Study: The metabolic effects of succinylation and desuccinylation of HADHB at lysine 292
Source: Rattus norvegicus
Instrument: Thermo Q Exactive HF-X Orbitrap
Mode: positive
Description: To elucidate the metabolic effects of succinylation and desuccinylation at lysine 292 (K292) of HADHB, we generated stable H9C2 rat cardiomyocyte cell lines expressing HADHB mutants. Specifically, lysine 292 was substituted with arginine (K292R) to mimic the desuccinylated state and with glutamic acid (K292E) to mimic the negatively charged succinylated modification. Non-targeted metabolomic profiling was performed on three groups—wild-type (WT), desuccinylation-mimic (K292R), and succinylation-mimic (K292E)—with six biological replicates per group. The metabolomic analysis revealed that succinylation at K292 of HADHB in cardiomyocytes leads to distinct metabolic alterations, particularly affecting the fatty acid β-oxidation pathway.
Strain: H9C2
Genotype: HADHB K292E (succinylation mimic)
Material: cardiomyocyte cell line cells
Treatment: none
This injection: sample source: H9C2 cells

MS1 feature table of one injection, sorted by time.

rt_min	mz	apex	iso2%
2.35	271.156	4.3e6	-
2.35	353.200	3.4e6	-
2.35	676.334	2.8e6	-
2.35	314.522	2.7e6	-
2.35	651.072	2.5e6	-
2.35	730.168	1.9e6	-
2.35	374.855	1.6e6	-
2.35	290.171	1.5e6	-
2.37	261.144	6.5e6	-
2.37	513.938	5.8e6	-
2.37	362.690	5.1e6	-
2.37	362.941	4.3e6	-
2.37	494.714	4.2e6	-
2.37	428.746	2.8e6	-
2.37	590.307	2.3e6	-
2.37	590.508	2.0e6	-
2.37	650.823	1.6e6	-
2.37	228.663	1.6e6	-
2.37	657.332	1.6e6	-
2.37	590.710	1.5e6	-
2.37	360.189	1.3e6	-
2.37	266.179	1.1e6	-
2.38	343.540	4.8e6	-
2.38	381.526	4.1e6	-
2.38	350.212	3.3e6	-
2.38	266.841	2.8e6	-
2.38	284.649	2.2e6	-
2.38	262.636	1.9e6	-
2.38	318.708	1.7e6	-
2.38	490.763	1.7e6	-
2.38	212.808	1.3e6	-
2.38	365.588	1.2e6	-
2.38	153.011	1.1e6	-
2.39	219.080	9.8e6	-
2.39	333.545	5.1e6	-
2.39	435.245	1.1e6	-
2.39	423.227	9.3e5	-
2.40	901.394	4.9e6	-
2.40	338.698	2.4e6	-
2.40	244.657	2.2e6	-
2.40	238.637	2.0e6	-
2.40	451.198	1.6e6	-
2.40	301.684	1.6e6	-
2.40	363.217	1.6e6	-
2.40	376.881	1.2e6	-
2.40	694.826	1.2e6	-
2.40	682.110	1.1e6	-
2.40	478.157	1.1e6	-
2.42	295.094	2.7e6	-
2.42	307.697	2.7e6	-
2.42	459.243	2.4e6	-
2.42	379.208	2.1e6	-
2.42	241.173	1.7e6	-
2.43	395.207	3.9e6	-
2.43	221.577	3.2e6	-
2.43	231.121	2.9e6	-
2.43	260.151	2.9e6	-
2.43	442.146	2.8e6	-
2.43	789.411	2.2e6	-
2.43	221.128	1.9e6	-
2.43	423.729	1.7e6	-
2.43	380.213	1.4e6	-
2.43	449.225	1.3e6	-
2.43	499.735	1.1e6	-
2.43	317.847	1.1e6	-
2.43	365.183	1.0e6	-
2.43	209.139	9.3e5	-
2.43	332.182	8.8e5	-
2.43	267.158	8.8e5	-
2.44	275.159	3.2e6	-
2.44	336.699	2.6e6	-
2.44	370.231	1.9e6	-
2.44	327.148	1.8e6	-
2.44	357.214	1.6e6	-
2.44	338.183	1.6e6	-
2.44	342.719	1.6e6	-
2.44	255.090	1.5e6	-
2.44	419.888	1.4e6	-
2.44	239.090	8.8e5	-
2.45	313.164	1.9e6	-
2.45	267.134	1.9e6	-
2.45	242.834	9.8e5	-
2.45	310.178	9.5e5	-
2.47	217.154	5.3e6	-
2.47	295.173	3.6e6	-
2.47	338.218	3.3e6	-
2.47	368.866	2.6e6	-
2.47	248.095	1.2e6	-
2.47	307.190	1.1e6	-
2.47	354.460	1.0e6	-
2.48	291.146	7.3e6	-
2.48	332.711	1.6e6	-
2.48	245.187	1.6e6	-
2.48	274.166	1.4e6	-
2.48	659.336	1.1e6	-
2.48	323.684	1.1e6	-
2.48	393.225	9.9e5	-
2.49	299.700	5.8e6	-
2.49	365.210	3.0e6	-
2.49	367.198	1.8e6	-
2.49	215.655	1.2e6	-
2.49	337.689	1.1e6	-
2.49	375.220	1.1e6	-
2.50	237.123	5.4e6	-
2.50	407.228	4.9e6	-
2.50	466.233	1.9e6	-
2.50	786.167	1.3e6	-
2.50	295.130	1.2e6	-
2.50	223.884	1.2e6	-
2.50	431.451	8.9e5	-
2.52	330.841	4.1e6	-
2.52	411.227	2.1e6	-
2.52	413.211	2.0e6	-
2.52	279.684	2.0e6	-
2.52	390.224	1.9e6	-
2.52	143.034	1.7e6	-
2.52	295.669	1.3e6	-
2.52	245.822	1.2e6	-
2.52	354.212	1.2e6	-
2.52	518.610	1.1e6	-
2.53	314.705	4.3e6	-
2.53	491.252	2.5e6	-
2.53	286.423	2.1e6	-
2.53	372.219	2.0e6	-
2.53	348.070	1.8e6	-
2.53	480.262	1.4e6	-
2.53	338.688	9.4e5	-
2.54	373.965	5.6e6	-
2.54	374.218	5.0e6	-
2.54	510.452	2.1e6	-
2.54	286.674	1.3e6	-
2.54	187.144	1.1e6	-
2.54	356.702	1.0e6	-
2.54	329.170	9.3e5	-
2.55	510.249	4.1e6	-
2.55	175.034	3.3e6	-
2.55	390.171	2.1e6	-
2.55	201.110	1.3e6	-
2.55	510.651	1.2e6	-
2.55	512.274	1.2e6	-
2.55	385.244	1.1e6	-
2.55	353.878	1.1e6	-
2.55	309.169	1.1e6	-
2.55	386.242	1.0e6	-
2.55	235.108	9.7e5	-
2.57	362.224	2.6e6	-
2.57	510.050	2.1e6	-
2.57	504.284	2.0e6	-
2.57	513.788	1.6e6	-
2.57	445.569	1.2e6	-
2.57	420.576	1.1e6	-
2.57	267.043	9.6e5	-
2.58	321.131	4.8e6	-
2.58	405.947	3.1e6	-
2.58	213.143	2.6e6	-
2.58	609.307	2.4e6	-
2.58	428.749	2.2e6	-
2.58	540.928	1.6e6	-
2.58	171.112	1.5e6	-
2.58	215.089	1.3e6	-
2.58	391.693	1.2e6	-
2.58	487.766	1.2e6	-
2.58	379.526	9.6e5	-
2.58	637.562	9.2e5	-
2.59	89.507	6.7e6	-
2.59	406.198	3.3e6	-
2.59	201.148	3.2e6	-
2.59	410.481	2.6e6	-
2.59	478.268	2.6e6	-
2.59	402.234	2.1e6	-
2.59	237.129	2.0e6	-
2.59	584.796	2.0e6	-
2.59	247.653	1.8e6	-
2.59	579.598	1.6e6	-
2.59	270.192	1.6e6	-
2.59	265.154	1.5e6	-
2.59	401.286	1.5e6	-
2.59	277.497	1.2e6	-
2.59	103.055	1.2e6	-
2.59	387.223	1.1e6	-
2.59	295.018	1.1e6	-
2.59	424.238	9.5e5	-
2.61	495.736	2.0e6	-
2.61	621.565	1.8e6	-
2.61	259.129	1.6e6	-
2.61	350.712	1.4e6	-
2.61	345.169	1.3e6	-
2.61	436.145	1.2e6	-
2.61	288.150	1.2e6	-
2.62	268.825	7.9e6	-
2.62	402.734	5.1e6	-
2.62	281.842	2.8e6	-
2.62	259.171	2.6e6	-
2.62	410.732	2.2e6	-
2.62	411.978	2.2e6	-
2.62	409.231	2.0e6	-
2.62	346.198	1.6e6	-
2.62	319.210	1.4e6	-
2.62	152.995	1.1e6	-
2.62	497.217	1.0e6	-
